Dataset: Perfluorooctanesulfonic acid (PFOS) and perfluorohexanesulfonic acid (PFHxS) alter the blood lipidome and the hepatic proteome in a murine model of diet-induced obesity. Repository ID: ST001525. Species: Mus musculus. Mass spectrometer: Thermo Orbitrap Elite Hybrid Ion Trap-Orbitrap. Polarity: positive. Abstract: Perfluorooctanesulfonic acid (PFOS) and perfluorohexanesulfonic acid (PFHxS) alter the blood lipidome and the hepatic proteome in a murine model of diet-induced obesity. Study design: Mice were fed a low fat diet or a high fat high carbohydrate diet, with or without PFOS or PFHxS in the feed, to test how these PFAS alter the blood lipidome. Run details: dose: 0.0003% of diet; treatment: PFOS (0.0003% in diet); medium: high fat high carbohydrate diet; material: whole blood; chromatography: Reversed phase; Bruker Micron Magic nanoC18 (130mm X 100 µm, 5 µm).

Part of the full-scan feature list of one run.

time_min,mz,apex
7.50,776.232,5.7e3
7.50,855.206,3.9e3
7.50,856.207,3.4e3
7.50,889.233,2.8e3
7.50,891.231,1.7e3
7.50,834.220,1.3e3
7.52,1253.725,7.5e2
7.52,889.759,6.1e2
7.55,1382.738,1.1e3
7.55,1162.730,8.0e2
7.57,841.779,6.9e2
7.57,1105.774,6.8e2
7.59,464.150,6.6e2
7.59,903.759,6.1e2
7.62,1217.733,6.7e2
7.62,1297.684,6.3e2
7.64,356.073,4.7e3
7.64,1467.716,8.7e2
7.69,567.892,9.2e2
7.72,452.870,4.8e3
7.72,454.867,3.6e3
7.72,1376.720,1.3e3
7.72,690.829,6.9e2
7.72,401.984,6.4e2
7.74,797.798,6.3e2
7.76,687.201,7.0e2
7.76,534.192,6.8e2
7.76,1196.767,6.7e2
7.76,1597.674,6.2e2
7.76,1512.698,6.2e2
7.84,1111.791,8.2e2
7.84,1132.734,7.3e2
7.89,1060.736,7.2e2
7.89,894.785,6.0e2
7.91,1007.797,6.9e2
7.94,614.179,8.0e2
7.94,689.158,7.5e2
7.94,1042.772,6.9e2
7.96,684.203,6.3e3
7.96,758.222,1.9e3
7.96,670.174,1.0e3
7.96,469.081,7.5e2
7.96,529.072,7.2e2
7.96,725.164,7.0e2
7.96,744.193,6.9e2
7.96,523.114,6.9e2
7.96,528.069,6.6e2
8.00,432.090,8.1e2
8.02,469.329,1.1e3
8.02,702.803,9.1e2
8.02,826.804,8.2e2
8.06,424.897,2.1e3
8.06,447.346,7.5e2
8.06,712.821,7.2e2
8.06,681.229,6.1e2
8.11,1331.740,1.5e3
8.11,374.080,1.3e3
8.11,375.101,6.7e2
8.11,1009.738,6.6e2
8.11,797.798,6.1e2
8.16,1008.792,3.0e3
8.16,889.759,6.9e2
8.21,1246.687,8.2e2
8.21,449.096,6.6e2
8.21,483.076,6.2e2
8.23,350.987,7.3e2
8.23,1030.762,6.2e2
8.23,1034.769,6.1e2
8.25,428.891,6.1e3
8.25,434.882,4.5e3
8.25,452.871,3.1e3
8.25,456.864,1.0e3
8.28,655.122,6.7e2
8.30,358.070,1.2e3
8.30,454.878,9.7e2
8.30,793.797,8.9e2
8.33,512.874,6.8e2
8.33,865.807,6.2e2
8.35,983.772,6.8e2
8.37,1246.762,1.9e3
8.37,1196.769,6.0e2
8.40,1410.702,9.2e2
8.40,844.794,7.3e2
8.42,977.755,6.5e2
8.45,508.084,1.1e3
8.47,964.252,4.5e3
8.47,855.207,3.8e3
8.47,889.233,2.8e3
8.47,890.234,2.5e3
8.47,424.897,1.8e3
8.47,703.867,8.8e2
8.47,690.830,8.7e2
8.47,826.804,8.5e2
8.47,1105.775,6.2e2
8.54,954.779,8.2e2
8.62,454.867,2.6e3
8.62,450.873,1.6e3
8.62,442.301,7.3e2
8.62,742.799,6.1e2
8.67,428.891,5.9e3
8.67,434.882,4.1e3
8.67,452.870,2.9e3
8.67,456.864,1.2e3
8.70,981.774,1.5e3
8.70,375.101,6.4e2
8.70,1455.683,6.0e2
8.72,1196.710,7.0e2
8.78,528.069,7.4e2
8.78,538.858,6.9e2
8.78,1059.714,6.2e2
8.80,464.150,7.2e2
8.84,964.252,4.3e3
8.84,855.207,3.8e3
8.84,742.196,3.3e3
8.84,889.233,2.7e3
8.84,890.233,2.6e3
8.84,834.220,2.3e3
8.84,521.118,1.4e3
8.84,799.183,1.3e3
8.84,744.192,1.1e3
8.84,523.114,8.2e2
8.88,1060.794,9.3e2
8.90,450.113,7.4e2
8.90,1132.734,7.0e2
8.92,1030.760,8.8e2
8.92,1042.773,6.5e2
8.95,957.795,1.7e3
8.95,1183.731,1.4e3
8.95,1087.754,1.1e3
8.95,1132.757,6.8e2
8.95,775.807,6.3e2
8.95,624.236,6.2e2
8.97,737.847,7.7e2
8.97,660.824,6.0e2
9.00,1111.732,1.1e3
9.00,1229.746,9.0e2
9.00,597.153,7.5e2
9.02,1274.725,1.6e3
9.02,1202.727,7.0e2
9.05,975.757,1.4e3
9.05,1066.752,1.1e3
9.05,996.759,6.5e2
9.07,1054.777,8.9e2
9.07,1141.751,7.8e2
9.09,1461.699,1.2e3
9.12,1093.770,1.2e3
9.12,466.140,6.9e2
9.12,450.114,6.3e2
9.12,944.834,6.2e2
9.17,601.087,1.0e3
9.17,1247.708,6.8e2
9.17,639.785,6.4e2
9.17,687.200,6.3e2
9.17,363.022,6.2e2
9.19,776.232,7.1e3
9.19,741.195,5.2e3
9.19,855.207,5.0e3
9.19,963.252,5.0e3
9.19,1075.306,4.9e3
9.19,889.232,3.7e3
9.19,1113.287,3.1e3
9.19,857.205,2.7e3
9.19,834.220,2.3e3
9.19,743.193,2.3e3
9.19,418.995,1.7e3
9.19,725.164,8.5e2
9.19,529.073,7.7e2
9.19,401.984,7.6e2
9.19,476.199,7.4e2
9.19,358.049,6.9e2
9.19,385.153,6.9e2
9.19,372.319,6.7e2
9.19,402.964,6.2e2
9.22,448.099,8.6e2
9.22,879.779,6.9e2
9.22,1217.732,6.4e2
9.24,419.316,1.1e3
9.24,469.081,7.4e2
9.24,432.068,6.3e2
9.26,428.891,4.2e3
9.26,434.882,2.9e3
9.26,452.870,2.8e3
9.26,450.873,1.3e3
9.26,436.879,1.2e3
9.26,549.872,1.1e3
9.26,456.864,8.8e2
9.26,758.811,8.2e2
9.26,566.071,6.8e2
9.29,447.123,4.9e3
9.29,1047.757,1.2e3
9.29,841.779,7.9e2
9.31,709.824,2.6e3
9.31,453.880,1.5e3
9.31,658.827,1.3e3
9.31,924.760,1.2e3
9.31,470.850,6.1e2
9.31,1253.725,6.1e2
9.39,685.846,2.3e3
9.39,1105.774,7.7e2
9.39,413.058,7.7e2
9.39,1137.756,6.7e2
9.39,691.859,6.3e2
9.44,651.805,9.1e2
9.44,906.798,8.8e2
9.44,787.781,8.5e2
9.44,1058.795,8.3e2
9.44,702.803,7.7e2
9.44,844.794,6.4e2
9.46,866.801,3.0e3
9.46,975.816,1.1e3
9.46,682.829,7.8e2
9.48,703.807,2.0e3
9.48,930.777,1.2e3
9.48,788.785,9.4e2
9.48,990.763,7.5e2
9.48,367.836,7.0e2
9.48,1001.782,7.0e2
9.48,566.828,6.5e2
9.51,845.799,2.4e3
9.51,815.804,1.2e3
9.51,918.802,8.5e2
9.51,705.805,6.9e2
9.51,954.779,6.6e2
9.55,951.779,1.4e3
9.55,920.798,1.2e3
9.55,945.783,1.1e3
9.55,522.853,1.1e3
9.55,546.854,6.3e2
9.55,873.763,6.1e2
9.55,417.041,6.0e2
9.55,617.137,6.0e2
9.57,1195.764,2.4e3
9.57,623.762,1.2e3
9.57,437.875,1.1e3
9.57,770.822,8.4e2
9.57,743.804,8.3e2
9.57,943.737,6.6e2
9.59,424.897,1.3e3
9.59,697.850,1.2e3
9.59,622.836,1.1e3
9.59,1032.771,1.1e3
9.59,826.804,9.4e2
9.59,814.877,6.8e2
9.63,832.821,6.8e3
9.63,736.843,5.4e3
9.63,481.834,1.9e3
9.63,754.805,1.8e3
9.63,860.805,1.4e3
9.63,488.872,1.1e3
9.63,911.782,1.1e3
9.63,561.875,8.9e2
9.63,793.798,8.6e2
9.63,521.848,7.9e2
9.63,352.898,7.9e2
9.63,646.853,7.9e2
9.63,818.804,7.1e2
9.63,482.855,6.8e2
9.63,939.766,6.7e2
9.66,588.856,2.0e3
9.66,702.787,1.9e3
9.66,809.808,1.5e3
9.66,969.799,1.2e3
9.66,1026.755,1.1e3
9.66,871.748,8.8e2
9.66,808.860,8.7e2
9.66,775.807,7.5e2
9.66,372.319,6.6e2
9.66,1030.759,6.2e2
9.66,606.825,6.2e2
9.66,608.210,6.1e2
9.68,917.798,5.3e3
9.68,365.105,5.3e3
9.68,872.818,4.9e3
9.68,1240.745,2.1e3
9.68,896.797,1.7e3
9.68,673.833,1.6e3
9.68,652.810,9.0e2
9.68,1512.698,6.2e2
9.71,428.891,4.7e3
9.71,537.858,2.5e3
9.71,724.830,2.1e3
9.71,703.867,1.1e3
9.71,894.786,9.0e2
9.71,847.797,7.9e2
9.73,573.850,1.8e3
9.73,392.288,1.5e3
9.73,1098.754,1.2e3
9.73,871.823,1.0e3
9.73,996.780,1.0e3
9.73,786.846,9.3e2
9.73,456.865,7.7e2
9.73,1060.734,7.5e2
9.75,1053.773,4.2e3
9.75,1161.709,9.4e2
9.75,803.815,7.0e2
9.78,922.821,7.7e2
9.78,450.113,7.4e2
9.78,529.073,6.6e2
9.78,1196.769,6.5e2
9.80,968.795,4.7e3
9.80,1059.790,4.3e3
9.80,1110.787,3.6e3
9.80,1037.270,2.0e3
9.80,839.782,1.5e3
9.80,757.863,7.1e2
9.80,1223.730,7.0e2
9.80,523.114,6.7e2
9.80,860.785,6.5e2
9.83,794.802,1.4e3
9.83,616.140,8.9e2
9.87,594.852,2.2e3
9.87,711.822,1.0e3
9.87,999.758,6.1e2
9.90,974.812,5.5e3
9.90,821.820,2.0e3
9.90,924.819,1.0e3
9.90,873.822,7.5e2
9.90,1168.747,7.3e2
9.90,1217.733,7.1e2
9.92,1104.770,3.2e3
9.92,1111.791,8.4e2
9.92,1056.774,7.9e2
9.92,756.802,7.5e2
9.95,954.779,6.8e2
9.97,1025.733,1.2e3
9.97,467.795,7.7e2
9.97,626.844,7.4e2
9.97,413.897,7.2e2
10.00,708.819,9.4e2
10.00,735.849,8.0e2
10.02,464.894,2.4e3
10.02,974.735,1.5e3
10.02,833.824,1.3e3
10.02,491.229,9.3e2
10.02,916.803,8.6e2
10.02,1132.755,8.4e2
10.02,898.794,7.4e2
10.02,546.854,7.0e2
10.04,645.849,5.9e3
10.04,452.881,5.5e3
10.04,1002.775,2.7e3
10.04,567.833,1.2e3
10.04,372.319,7.4e2
10.04,944.834,7.2e2
10.04,620.827,6.7e2
10.07,923.815,6.4e3
10.07,730.826,3.8e3
10.07,890.779,1.6e3
10.07,651.789,1.2e3
10.07,787.764,8.8e2
10.07,735.773,7.9e2
10.07,1297.685,7.5e2
10.07,1253.725,7.0e2
10.07,667.816,6.3e2
10.07,655.122,6.3e2
10.09,566.812,2.3e3
10.09,889.759,1.2e3
10.09,597.852,1.2e3
10.09,461.877,9.4e2
10.09,1007.798,7.4e2
10.17,728.746,6.4e2
10.17,984.770,6.1e2
10.17,996.759,6.1e2
10.22,781.824,7.4e3
10.22,379.916,2.5e3
10.22,509.874,2.5e3
10.22,617.809,2.4e3
10.22,376.899,2.0e3
10.22,839.841,1.7e3
10.22,733.826,1.6e3
10.22,1192.749,6.8e2
10.22,804.728,6.4e2
10.22,588.788,6.3e2
10.24,515.891,6.5e3
10.24,753.784,2.1e3
10.24,624.847,1.7e3
10.24,690.829,8.2e2
10.24,510.839,6.9e2
10.24,450.113,6.3e2
10.27,784.823,1.4e3
10.27,757.863,8.1e2
10.27,639.785,6.8e2
10.27,449.096,6.1e2
10.30,618.830,1.5e3
10.30,962.779,1.3e3
10.30,438.842,1.2e3
10.30,572.845,1.0e3
10.30,385.846,7.9e2
10.30,523.114,6.1e2
10.33,1001.782,6.3e2
10.38,600.869,3.6e3
10.38,838.326,1.1e3
10.40,1132.733,6.6e2
10.40,562.926,6.5e2
10.40,1060.735,6.3e2
10.42,648.849,1.4e3
10.42,838.659,6.5e2
10.42,899.855,6.4e2
10.45,624.236,6.4e2
10.47,679.829,1.4e3
